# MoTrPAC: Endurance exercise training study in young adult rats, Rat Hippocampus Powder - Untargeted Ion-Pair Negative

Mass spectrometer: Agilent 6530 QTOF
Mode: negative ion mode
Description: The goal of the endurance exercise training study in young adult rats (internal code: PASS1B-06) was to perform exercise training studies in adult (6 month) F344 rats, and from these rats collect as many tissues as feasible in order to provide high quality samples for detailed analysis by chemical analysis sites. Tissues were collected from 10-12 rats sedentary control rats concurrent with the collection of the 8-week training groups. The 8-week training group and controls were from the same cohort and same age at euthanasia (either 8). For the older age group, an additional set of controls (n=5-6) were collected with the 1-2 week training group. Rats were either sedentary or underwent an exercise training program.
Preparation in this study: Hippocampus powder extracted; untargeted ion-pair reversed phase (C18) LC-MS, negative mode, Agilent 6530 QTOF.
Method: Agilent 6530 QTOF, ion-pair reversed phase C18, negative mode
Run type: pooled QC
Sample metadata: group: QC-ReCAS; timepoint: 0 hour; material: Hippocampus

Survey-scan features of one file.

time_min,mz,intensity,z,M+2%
16.19,1021.743,2.4e3,1,-
16.19,612.548,2.4e3,-,-
16.19,720.479,2.0e3,1,-
16.19,799.507,2.0e3,1,-
16.19,450.234,1.8e3,-,-
16.19,682.426,1.1e3,1,80
16.19,532.237,1.0e3,-,-
16.20,646.428,2.8e3,1,-
16.20,919.449,2.2e3,1,-
16.20,381.174,1.8e3,-,-
16.20,949.536,1.7e3,-,-
16.20,968.620,1.7e3,-,-
16.20,1135.732,1.6e3,1,-
16.20,1139.708,1.5e3,-,-
16.20,467.156,1.5e3,-,-
16.20,496.308,1.4e3,-,-
16.20,545.283,1.3e3,-,-
16.20,913.499,1.2e3,-,-
16.20,568.531,1.0e3,-,-
16.20,661.474,9.4e2,-,-
16.22,755.443,3.4e3,1,-
16.22,974.710,3.4e3,1,-
16.22,1056.706,3.0e3,1,-
16.22,1193.962,2.8e3,1,40
16.22,754.672,2.4e3,1,-
16.22,544.280,2.2e3,-,-
16.22,349.237,1.8e3,-,-
16.22,621.558,1.7e3,1,-
16.22,916.474,1.6e3,1,-
16.22,424.191,1.6e3,-,-
16.22,623.366,1.3e3,-,-
16.22,713.566,1.3e3,-,-
16.22,400.147,1.2e3,-,-
16.22,1027.858,1.1e3,1,75
16.22,788.140,1.1e3,-,-
16.22,901.678,9.3e2,-,-
16.22,1141.684,9.2e2,-,-
16.22,974.577,8.7e2,-,-
16.24,339.202,2.2e3,-,-
16.24,700.187,2.2e3,-,-
16.24,613.238,1.9e3,-,-
16.24,532.437,1.8e3,1,-
16.24,679.444,1.3e3,-,-
16.24,1138.708,1.1e3,-,-
16.25,618.184,3.3e3,1,-
16.25,694.239,2.4e3,1,-
16.25,949.880,2.3e3,1,-
16.25,691.264,2.2e3,-,-
16.25,697.213,2.2e3,1,-
16.25,535.413,1.9e3,-,-
16.25,703.161,1.9e3,-,-
16.25,818.627,1.7e3,-,-
16.25,922.424,1.7e3,1,-
16.25,785.164,1.0e3,-,-
16.25,706.137,9.7e2,-,-
16.27,727.597,1.8e3,-,-
16.27,840.421,1.5e3,-,-
16.27,771.491,1.1e3,-,-
16.29,621.159,1.7e3,-,-
16.29,768.548,1.6e3,-,-
16.29,772.483,1.0e3,-,-
16.29,791.112,9.8e2,-,-
16.29,132.924,8.8e2,-,-
16.30,551.504,3.4e3,1,-
16.30,578.350,2.0e3,-,-
16.30,402.298,1.7e3,-,-
16.30,804.225,1.4e3,-,-
16.30,889.201,1.4e3,-,-
16.30,974.178,1.4e3,-,-
16.32,546.317,2.0e3,-,-
16.32,634.271,1.8e3,-,-
16.32,719.249,1.5e3,-,-
16.32,965.558,1.1e3,-,-
16.32,740.467,9.5e2,-,-
16.33,390.313,1.9e3,-,-
16.33,655.488,1.7e3,-,-
16.33,786.493,1.2e3,-,-
16.33,859.519,1.1e3,1,-
16.33,319.264,1.1e3,-,-
16.33,1039.230,1.0e3,-,-
16.35,623.350,2.6e3,-,-
16.35,433.255,2.2e3,-,-
16.35,568.880,1.2e3,-,-
16.35,658.463,1.2e3,-,-
16.35,481.301,1.1e3,-,-
16.35,439.204,1.0e3,-,-
16.35,566.383,9.7e2,-,-
16.35,750.075,9.5e2,-,-
16.35,599.543,9.0e2,-,-
16.37,390.001,3.1e3,-,-
16.37,494.305,2.9e3,-,-
16.37,491.325,1.2e3,-,-
16.37,419.240,9.7e2,-,-
16.38,231.943,2.5e3,-,-
16.38,569.358,1.9e3,-,-
16.38,391.289,1.7e3,-,-
16.38,732.620,1.5e3,-,-
16.38,891.531,1.3e3,-,-
16.38,566.102,1.1e3,-,-
16.38,829.508,1.1e3,-,-
16.38,718.013,1.0e3,-,-
16.40,611.505,2.6e3,-,-
16.40,492.320,2.1e3,-,-
16.40,683.947,1.3e3,-,-
16.40,828.502,1.3e3,-,-
16.40,480.928,1.1e3,-,-
16.40,846.528,1.0e3,-,-
16.40,719.987,9.7e2,-,-
16.40,495.331,9.2e2,-,-
16.42,443.249,2.4e3,-,-
16.42,604.366,2.1e3,1,-
16.42,506.243,1.5e3,-,-
16.42,445.369,1.3e3,-,-
16.42,63.993,1.1e3,-,-
16.42,468.286,1.0e3,-,-
16.42,930.567,9.9e2,-,-
16.42,890.531,9.7e2,-,-
16.43,486.876,3.3e3,-,-
16.43,556.249,3.2e3,1,-
16.43,615.536,2.8e3,-,-
16.43,553.275,2.5e3,-,-
16.43,722.496,2.1e3,-,-
16.43,719.523,1.8e3,-,-
16.43,830.629,1.5e3,1,-
16.43,804.502,1.3e3,-,-
16.43,886.567,1.3e3,-,-
16.43,489.180,1.2e3,-,-
16.43,641.222,1.2e3,-,-
16.43,975.897,1.1e3,-,-
16.43,519.941,1.1e3,-,-
16.43,1124.207,9.7e2,-,-
16.43,686.923,9.3e2,-,-
16.43,496.317,9.0e2,-,-
16.45,554.007,2.6e3,-,-
16.45,559.223,2.4e3,-,-
16.45,467.289,1.8e3,-,-
16.45,638.252,1.5e3,-,-
16.45,562.198,1.4e3,-,-
16.45,307.998,1.3e3,-,-
16.45,976.902,1.3e3,1,-
16.45,635.278,1.2e3,-,-
16.45,911.562,1.1e3,1,-
16.45,576.377,1.0e3,-,-
16.45,873.531,1.0e3,1,-
16.45,647.908,1.0e3,-,-
16.45,395.951,9.6e2,-,-
16.47,931.523,3.3e3,-,-
16.47,599.501,2.6e3,1,-
16.47,357.281,2.6e3,1,-
16.47,913.584,2.2e3,1,-
16.47,684.347,1.7e3,-,-
16.47,889.518,1.3e3,-,-
16.47,953.511,9.3e2,-,-
16.48,864.561,3.5e3,1,-
16.48,868.553,2.8e3,1,-
16.48,464.320,1.3e3,-,-
16.48,399.323,1.3e3,-,-
16.48,466.330,1.2e3,-,-
16.48,858.519,1.2e3,-,-
16.48,854.301,1.2e3,-,-
16.48,431.988,9.1e2,-,-
16.50,562.931,1.2e3,-,-
16.50,788.504,1.1e3,-,-
16.52,518.233,2.8e3,-,-
16.52,561.486,2.6e3,1,-
16.52,851.540,2.2e3,-,-
16.52,539.503,2.0e3,-,-
16.52,417.324,1.6e3,-,-
16.52,742.455,1.4e3,-,-
16.52,824.608,1.4e3,-,-
16.52,561.357,9.5e2,-,-
16.53,392.975,1.9e3,-,-
16.53,515.258,1.8e3,-,-
16.53,741.454,1.5e3,-,-
16.53,603.210,1.3e3,-,-
16.53,937.880,1.2e3,1,-
16.53,846.543,9.5e2,-,-
16.53,862.520,9.5e2,-,-
16.53,910.995,9.1e2,-,-
16.55,870.555,1.3e3,-,-
16.55,521.207,1.3e3,-,-
16.55,951.570,1.1e3,-,-
16.55,685.487,1.1e3,-,-
16.55,461.275,1.1e3,-,-
16.55,810.495,1.0e3,-,-
16.55,597.260,1.0e3,-,-
16.55,600.235,1.0e3,-,-
16.55,938.584,9.7e2,-,-
16.57,401.899,3.0e3,-,-
16.57,748.484,1.6e3,-,-
16.57,891.546,1.3e3,-,-
16.57,685.493,1.2e3,-,-
16.57,866.578,1.2e3,-,-
16.57,765.946,9.6e2,-,-
16.58,844.540,1.9e3,-,-
16.58,459.327,1.5e3,-,-
16.58,225.994,1.3e3,-,-
16.58,896.979,9.4e2,-,-
16.60,1038.019,1.6e3,-,-
16.60,460.331,1.1e3,-,-
16.62,856.503,2.3e3,1,-
16.62,568.396,1.8e3,-,-
16.62,824.602,1.3e3,-,-
16.62,907.532,1.3e3,1,-
16.62,650.882,1.1e3,-,-
16.62,886.582,1.1e3,-,-
16.62,766.559,1.0e3,-,-
16.62,769.490,9.0e2,-,-
16.62,470.032,8.7e2,-,-
16.63,884.601,1.9e3,-,-
16.63,852.537,1.7e3,-,-
16.63,601.944,1.5e3,-,-
16.63,572.312,1.5e3,-,-
16.63,893.549,1.3e3,-,-
16.63,828.513,1.2e3,-,-
16.63,904.547,1.1e3,-,-
16.63,889.576,1.0e3,-,-
16.65,380.242,2.6e3,-,-
16.65,818.522,1.9e3,-,-
16.65,462.246,1.4e3,-,-
16.65,459.273,1.3e3,-,-
16.67,571.373,2.4e3,1,-
16.67,407.296,1.7e3,-,-
16.67,878.548,1.3e3,-,-
16.67,381.245,1.2e3,-,-
16.67,762.976,1.2e3,-,-
16.67,757.026,9.5e2,-,-
16.68,835.520,2.0e3,1,-
16.68,680.973,1.6e3,-,-
16.68,280.159,1.5e3,-,-
16.68,894.548,1.1e3,-,-
16.68,718.011,1.0e3,-,-
16.68,388.030,1.0e3,-,-
16.68,901.595,8.9e2,-,-
16.70,953.041,1.8e3,-,-
16.70,636.010,1.6e3,-,-
16.70,741.645,1.4e3,-,-
16.70,832.544,1.2e3,-,-
16.70,961.543,1.1e3,-,-
16.70,774.499,9.8e2,-,-
16.70,565.903,9.5e2,-,-
16.72,877.507,2.0e3,1,-
16.72,828.503,1.5e3,1,-
16.72,891.534,1.3e3,-,-
16.72,950.532,8.9e2,-,-
16.72,826.491,8.8e2,-,-
16.73,1018.482,2.1e3,-,-
16.73,812.596,9.6e2,-,-
16.75,814.525,1.0e3,-,-
16.75,570.332,9.2e2,-,-
16.77,933.521,3.4e3,1,-
16.77,899.535,1.3e3,-,-
16.77,737.526,1.2e3,-,-
16.77,1104.464,1.2e3,-,-
16.77,930.567,1.1e3,-,-
16.77,720.988,1.0e3,-,-
16.77,918.550,1.0e3,-,-
16.77,418.259,9.5e2,-,-
16.77,473.007,9.0e2,-,-
16.78,1019.490,1.7e3,-,-
16.78,545.282,1.2e3,-,-
16.80,333.280,2.3e3,1,-
16.80,794.533,1.7e3,-,-
16.80,636.337,1.3e3,-,-
16.80,651.078,1.0e3,-,-
16.80,867.538,1.0e3,-,-
16.82,566.101,1.1e3,-,-
16.82,786.490,9.8e2,-,-
16.82,415.284,9.2e2,-,-
16.83,820.548,1.3e3,-,-
16.83,805.568,9.6e2,-,-
16.83,915.578,9.2e2,-,-
16.83,750.072,8.9e2,-,-
16.85,1102.451,2.9e3,-,-
16.85,868.568,2.6e3,-,-
16.85,824.599,1.6e3,-,-
16.85,880.533,1.1e3,-,-
16.85,1039.232,1.1e3,-,-
16.85,802.493,1.0e3,-,-
16.85,859.533,8.9e2,-,-
16.87,875.549,2.8e3,1,-
16.87,878.557,1.1e3,-,-
16.88,796.550,1.3e3,-,-
16.88,906.547,1.2e3,-,-
16.88,901.578,1.1e3,-,-
16.88,604.919,9.1e2,-,-
16.88,961.534,9.1e2,-,-
16.88,714.470,9.0e2,-,-
16.88,347.010,9.0e2,-,-
16.88,715.038,8.9e2,-,-
16.88,836.535,8.8e2,-,-
16.90,845.555,2.8e3,-,-
16.90,962.532,1.0e3,-,-
16.90,794.581,1.0e3,-,-
16.90,743.642,9.8e2,-,-
16.92,484.280,1.9e3,-,-
16.92,830.524,1.7e3,-,-
16.92,748.570,1.5e3,-,-
16.92,614.384,1.2e3,-,-
16.92,760.000,1.2e3,-,-
16.92,901.548,9.7e2,-,-
16.93,845.560,2.5e3,-,-
16.93,877.550,1.8e3,-,-
16.93,644.934,1.3e3,-,-
16.93,856.576,1.1e3,-,-
16.95,610.410,2.5e3,1,-
16.95,770.499,1.6e3,-,-
16.95,874.574,1.5e3,-,-
16.95,897.634,1.1e3,-,-
16.95,862.560,9.2e2,-,-
16.97,613.383,3.3e3,-,-
16.97,788.551,2.7e3,-,-
16.97,814.528,1.3e3,1,-
16.97,414.330,1.2e3,-,-
16.97,496.308,1.1e3,-,-
16.97,725.629,9.3e2,-,-
16.97,927.552,9.2e2,1,-
16.98,794.534,1.5e3,-,-
16.98,935.546,1.4e3,-,-
16.98,812.508,1.2e3,1,-
16.98,891.595,1.1e3,-,-
16.98,858.575,1.1e3,-,-
16.98,896.618,9.8e2,-,-
17.00,620.201,3.5e3,-,-
17.00,834.655,1.4e3,-,-
17.00,920.510,1.2e3,-,-
17.00,734.552,1.1e3,1,-
17.00,861.554,1.1e3,-,-
17.02,538.197,3.4e3,-,-
17.02,702.203,2.5e3,-,-
17.02,623.174,1.5e3,-,-
17.02,359.296,1.5e3,-,-
17.02,693.282,1.4e3,-,-
17.02,790.155,1.2e3,-,-
17.02,534.452,1.2e3,-,-
17.02,971.816,1.0e3,-,-
17.02,738.242,9.5e2,-,-
17.02,671.628,9.3e2,-,-
17.02,562.489,9.2e2,-,-
17.02,1142.508,8.9e2,-,-
17.03,931.523,3.7e3,-,-
17.03,426.208,1.9e3,-,-
17.03,923.477,1.3e3,-,-
17.03,926.456,1.1e3,-,-
17.03,539.504,9.4e2,-,-
17.03,850.637,9.0e2,-,-
17.05,977.775,3.5e3,1,-
17.05,611.276,3.2e3,1,-
17.05,1011.855,2.5e3,1,50
17.05,838.503,2.5e3,1,-
17.05,841.478,2.5e3,-,-
17.05,980.750,1.8e3,1,-
17.05,705.177,1.6e3,-,-
17.05,537.427,1.6e3,-,-
17.05,1068.795,1.3e3,-,-
17.05,351.251,1.2e3,-,-
17.05,758.702,1.1e3,-,-
17.05,621.202,8.8e2,-,-
17.07,699.230,2.5e3,-,-
17.07,759.477,2.2e3,1,-
17.07,696.254,2.0e3,-,-
17.07,561.485,1.6e3,-,-
17.07,1065.821,1.5e3,1,-
17.07,1108.852,1.5e3,1,71
17.07,623.573,1.2e3,-,-
17.07,708.152,1.0e3,-,-
17.07,1062.753,9.7e2,-,-
17.07,352.249,9.1e2,-,-
17.08,704.572,1.6e3,-,-
17.08,896.629,1.3e3,-,-
17.10,816.508,2.9e3,-,-
17.10,572.313,1.5e3,-,-
17.10,921.788,1.3e3,-,-
17.10,605.407,1.1e3,-,-
17.10,778.571,9.4e2,-,-
17.12,779.537,1.4e3,-,-
17.12,734.617,1.0e3,-,-
17.12,957.635,9.9e2,-,-
17.13,700.513,2.9e3,1,-
17.13,479.235,2.9e3,-,-
17.13,814.550,1.7e3,-,-
17.13,805.566,1.5e3,-,-
17.13,915.530,1.2e3,-,-
17.15,619.566,2.8e3,1,-
17.15,782.540,2.4e3,-,-
17.15,723.556,1.6e3,-,-
17.15,726.627,1.2e3,-,-
17.15,491.192,1.0e3,-,-
17.17,558.265,2.6e3,-,-
17.17,1009.832,2.3e3,1,-
17.17,1055.892,1.7e3,1,55
17.17,726.526,1.5e3,-,-
17.17,63.994,9.0e2,-,-
17.18,555.292,2.0e3,-,-
17.18,561.239,1.7e3,-,-
17.18,958.615,1.6e3,1,-
17.18,857.570,1.2e3,-,-
17.18,810.503,1.2e3,-,-
17.18,920.561,9.5e2,-,-
17.18,576.375,9.4e2,-,-
